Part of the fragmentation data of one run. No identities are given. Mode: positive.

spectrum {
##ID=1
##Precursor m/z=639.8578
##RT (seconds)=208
m/z,RelativeIntensity
245.0983,1.00
70.0318,0.38
263.1249,0.35
353.2104,0.32
254.1348,0.31
155.0592,0.29
325.2152,0.27
583.3250,0.26
120.0552,0.24
129.0782,0.23
169.1131,0.22
226.1388,0.20
246.1007,0.18
86.0657,0.17
}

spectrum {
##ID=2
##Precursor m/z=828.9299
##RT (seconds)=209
m/z,RelativeIntensity
341.1721,1.00
244.1145,0.25
434.1991,0.21
342.1741,0.21
673.3380,0.20
226.1017,0.19
526.2681,0.13
645.3451,0.10
674.3416,0.09
644.3396,0.09
531.2538,0.08
323.1605,0.08
263.1266,0.08
115.0592,0.07
}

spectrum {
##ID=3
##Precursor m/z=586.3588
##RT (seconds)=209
m/z,RelativeIntensity
263.1250,1.00
211.1263,0.51
183.1293,0.33
264.1281,0.20
70.0314,0.12
324.2173,0.10
586.3570,0.10
86.0655,0.10
217.1170,0.07
212.1297,0.06
184.1324,0.06
245.1140,0.06
376.2152,0.06
120.0542,0.05
}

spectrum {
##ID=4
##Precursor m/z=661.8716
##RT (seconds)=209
m/z,RelativeIntensity
245.0984,1.00
263.1245,0.28
70.0318,0.23
360.1830,0.23
496.3082,0.20
229.1384,0.20
183.1292,0.19
120.0549,0.17
86.0661,0.16
246.1022,0.16
136.0521,0.16
298.1644,0.16
583.3259,0.15
397.2388,0.13
}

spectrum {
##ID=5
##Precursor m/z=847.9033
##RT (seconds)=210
m/z,RelativeIntensity
847.9035,1.00
360.1826,0.67
263.1250,0.51
86.0652,0.30
120.0538,0.22
227.0864,0.22
199.0894,0.21
70.0315,0.21
136.0518,0.20
189.0691,0.20
226.1032,0.19
341.1715,0.19
502.7345,0.18
229.1382,0.17
}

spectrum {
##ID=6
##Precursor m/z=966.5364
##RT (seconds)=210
m/z,RelativeIntensity
360.1833,1.00
361.1863,0.24
508.2737,0.21
409.2023,0.17
263.1255,0.16
607.3444,0.09
509.2762,0.06
381.2059,0.06
480.2784,0.05
410.2053,0.04
459.2553,0.04
362.1890,0.03
608.3476,0.03
264.1288,0.03
}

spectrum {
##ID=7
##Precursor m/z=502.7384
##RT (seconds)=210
m/z,RelativeIntensity
502.7383,1.00
429.2019,0.75
120.0544,0.65
429.7032,0.46
407.1876,0.42
407.6901,0.22
358.6595,0.19
420.1974,0.17
380.6728,0.15
480.7241,0.14
481.2259,0.14
396.6948,0.14
420.6977,0.13
430.2044,0.13
}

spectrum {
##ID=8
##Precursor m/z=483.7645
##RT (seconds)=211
m/z,RelativeIntensity
263.1248,1.00
360.1832,0.78
169.1123,0.63
296.1851,0.60
197.1098,0.58
395.2575,0.56
409.2015,0.34
70.0318,0.29
310.1279,0.27
381.2061,0.24
361.1865,0.19
140.0463,0.18
264.1283,0.17
393.2415,0.17
}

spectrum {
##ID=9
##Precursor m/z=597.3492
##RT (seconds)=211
m/z,RelativeIntensity
496.3100,1.00
397.2364,0.73
116.0434,0.66
342.1710,0.57
298.1636,0.54
227.0865,0.52
226.1027,0.46
455.2619,0.42
497.3111,0.38
86.0656,0.36
583.3217,0.36
70.0320,0.32
120.0547,0.31
296.1865,0.30
}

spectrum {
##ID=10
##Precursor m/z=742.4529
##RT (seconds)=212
m/z,RelativeIntensity
211.1267,1.00
441.3019,0.85
183.1296,0.83
155.0592,0.52
324.2180,0.45
742.4526,0.39
231.1544,0.35
625.3707,0.31
399.1960,0.28
512.2835,0.28
484.2881,0.28
284.1267,0.27
442.3058,0.25
302.1388,0.25
}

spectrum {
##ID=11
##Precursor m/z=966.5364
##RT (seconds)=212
m/z,RelativeIntensity
360.1833,1.00
361.1866,0.22
508.2736,0.20
409.2021,0.16
263.1256,0.15
607.3439,0.08
509.2769,0.06
381.2068,0.05
480.2789,0.05
459.2556,0.03
362.1890,0.03
410.2057,0.03
608.3483,0.03
169.1123,0.03
}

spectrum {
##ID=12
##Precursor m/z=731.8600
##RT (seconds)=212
m/z,RelativeIntensity
263.1251,1.00
264.1286,0.21
226.1390,0.20
217.1164,0.16
714.3833,0.16
340.1234,0.11
166.0646,0.10
715.3842,0.07
70.0317,0.07
209.0741,0.05
245.1133,0.05
459.2005,0.05
326.1616,0.04
487.1980,0.04
}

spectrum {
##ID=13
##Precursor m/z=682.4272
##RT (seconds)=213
m/z,RelativeIntensity
231.1542,1.00
229.1386,0.86
211.1266,0.86
185.1451,0.85
510.8007,0.70
441.3008,0.68
183.1294,0.65
86.0656,0.58
511.3023,0.54
213.1423,0.48
567.3447,0.39
324.2187,0.38
567.8444,0.34
70.0316,0.29
}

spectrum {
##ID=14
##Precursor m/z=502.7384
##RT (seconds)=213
m/z,RelativeIntensity
302.1383,1.00
351.1931,0.84
120.0544,0.77
167.0597,0.76
429.2032,0.73
502.7386,0.65
407.1887,0.49
266.0996,0.46
70.0318,0.40
429.7046,0.39
183.1290,0.33
420.2020,0.30
379.1907,0.27
263.1259,0.25
}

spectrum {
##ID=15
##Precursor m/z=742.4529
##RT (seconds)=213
m/z,RelativeIntensity
211.1267,1.00
183.1298,0.83
441.3012,0.70
155.0590,0.53
324.2181,0.39
231.1547,0.31
742.4510,0.26
284.1265,0.25
625.3699,0.25
302.1393,0.24
512.2838,0.24
189.0678,0.22
399.1970,0.22
442.3043,0.21
}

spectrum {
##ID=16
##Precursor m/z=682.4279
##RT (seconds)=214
m/z,RelativeIntensity
231.1543,1.00
185.1454,0.88
229.1379,0.77
510.7987,0.64
86.0659,0.63
211.1265,0.58
183.1290,0.51
511.3003,0.51
441.3015,0.46
213.1421,0.43
567.3435,0.40
567.8420,0.33
461.2636,0.27
70.0315,0.25
}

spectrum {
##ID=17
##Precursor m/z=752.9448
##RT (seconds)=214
m/z,RelativeIntensity
360.1832,1.00
263.1252,0.31
361.1866,0.26
264.1283,0.05
751.4372,0.05
638.3528,0.04
362.1889,0.04
211.1262,0.04
195.0940,0.03
459.2543,0.03
183.1293,0.02
197.1102,0.02
429.2643,0.02
70.0317,0.02
}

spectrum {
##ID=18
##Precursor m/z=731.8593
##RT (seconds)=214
m/z,RelativeIntensity
263.1247,1.00
169.1122,0.83
197.1102,0.59
615.8704,0.36
559.3296,0.25
616.3718,0.22
226.1383,0.21
86.0654,0.21
231.1548,0.20
409.2015,0.20
672.4108,0.18
264.1282,0.18
310.2018,0.17
211.1267,0.17
}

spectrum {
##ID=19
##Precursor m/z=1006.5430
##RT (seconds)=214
m/z,RelativeIntensity
478.2616,1.00
302.1383,0.68
379.1896,0.59
351.1942,0.51
450.2656,0.35
416.1862,0.32
479.2655,0.28
591.3496,0.26
705.3943,0.16
189.0671,0.15
183.1296,0.12
360.1827,0.11
352.1972,0.11
380.1943,0.11
}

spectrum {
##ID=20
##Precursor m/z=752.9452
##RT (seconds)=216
m/z,RelativeIntensity
360.1831,1.00
263.1249,0.31
361.1863,0.24
264.1288,0.06
751.4373,0.05
362.1887,0.04
638.3516,0.04
211.1268,0.03
459.2555,0.02
308.1861,0.02
197.1095,0.02
195.0935,0.02
183.1290,0.02
70.0316,0.02
}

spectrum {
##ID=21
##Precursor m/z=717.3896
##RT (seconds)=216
m/z,RelativeIntensity
245.0984,1.00
409.2020,0.61
583.3229,0.55
508.2731,0.49
381.2058,0.27
169.1126,0.23
584.3271,0.21
310.1295,0.19
455.2616,0.19
410.2045,0.16
509.2770,0.16
607.3433,0.16
480.2776,0.15
342.1730,0.14
}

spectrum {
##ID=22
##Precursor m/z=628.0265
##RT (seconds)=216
m/z,RelativeIntensity
136.0510,1.00
292.1167,0.92
231.1542,0.62
181.0768,0.61
86.0654,0.50
421.1661,0.45
169.1120,0.36
197.1100,0.28
275.0897,0.25
70.0318,0.23
229.1385,0.19
183.1291,0.19
293.1186,0.17
258.0942,0.15
}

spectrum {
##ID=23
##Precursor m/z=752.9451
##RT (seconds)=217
m/z,RelativeIntensity
360.1829,1.00
263.1252,0.34
361.1860,0.25
264.1283,0.06
751.4371,0.05
362.1891,0.04
638.3508,0.04
459.2545,0.03
195.0940,0.03
211.1263,0.03
70.0321,0.02
183.1296,0.02
308.1862,0.02
197.1093,0.02
}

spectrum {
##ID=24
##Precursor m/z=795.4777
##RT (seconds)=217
m/z,RelativeIntensity
231.1539,1.00
795.4769,0.84
280.1530,0.62
211.1260,0.58
183.1291,0.56
86.0655,0.55
441.3020,0.54
199.0895,0.45
326.1599,0.41
209.0747,0.40
189.0668,0.39
227.0865,0.39
393.2416,0.38
324.2183,0.33
}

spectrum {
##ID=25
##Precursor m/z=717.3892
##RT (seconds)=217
m/z,RelativeIntensity
245.0984,1.00
409.2023,0.55
508.2721,0.43
583.3226,0.37
189.0673,0.36
381.2054,0.29
169.1120,0.22
584.3176,0.21
310.1305,0.18
86.0649,0.16
410.2041,0.14
455.2589,0.14
607.3420,0.14
342.1712,0.14
}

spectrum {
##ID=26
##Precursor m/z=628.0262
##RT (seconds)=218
m/z,RelativeIntensity
136.0508,1.00
292.1170,0.58
86.0654,0.49
169.1125,0.45
231.1540,0.43
70.0319,0.38
181.0768,0.37
263.1241,0.37
625.0386,0.37
421.1641,0.32
120.0547,0.28
197.1094,0.23
211.1272,0.23
183.1294,0.20
}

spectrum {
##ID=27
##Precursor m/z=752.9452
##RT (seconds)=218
m/z,RelativeIntensity
360.1832,1.00
263.1255,0.36
361.1863,0.24
264.1285,0.06
751.4358,0.05
70.0321,0.04
638.3506,0.04
362.1877,0.03
211.1263,0.03
195.0943,0.03
308.1861,0.03
197.1100,0.03
459.2546,0.03
183.1296,0.02
}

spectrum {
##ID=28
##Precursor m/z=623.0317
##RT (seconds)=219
m/z,RelativeIntensity
540.0042,1.00
623.0317,0.83
477.9853,0.36
558.0154,0.30
393.9634,0.23
475.9893,0.22
455.9828,0.19
413.9701,0.14
415.9660,0.14
331.9446,0.12
541.0070,0.08
351.9514,0.07
289.9314,0.07
457.9796,0.06
}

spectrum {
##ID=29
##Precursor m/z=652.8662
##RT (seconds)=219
m/z,RelativeIntensity
409.2022,1.00
508.2736,0.82
583.3223,0.72
169.1122,0.61
381.2056,0.60
455.2604,0.47
310.1287,0.45
116.0435,0.40
342.1729,0.40
584.3254,0.29
410.2047,0.27
227.0861,0.27
509.2755,0.25
480.2776,0.24
}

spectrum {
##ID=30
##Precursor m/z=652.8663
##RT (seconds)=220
m/z,RelativeIntensity
409.2016,1.00
169.1121,0.66
508.2735,0.62
583.3223,0.61
381.2057,0.61
455.2608,0.53
342.1720,0.52
116.0435,0.44
310.1290,0.38
410.2046,0.29
509.2760,0.26
227.0862,0.25
120.0544,0.25
584.3259,0.22
}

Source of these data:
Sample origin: Staphylococcus sp.
Acquired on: impact HD
Extract: SPE HLB, 100% MeOH elution
Medium: TSB
Material: culture extract of skin isolate
Setting: human skin isolate
Study: Human Skin Microbiome Isolates
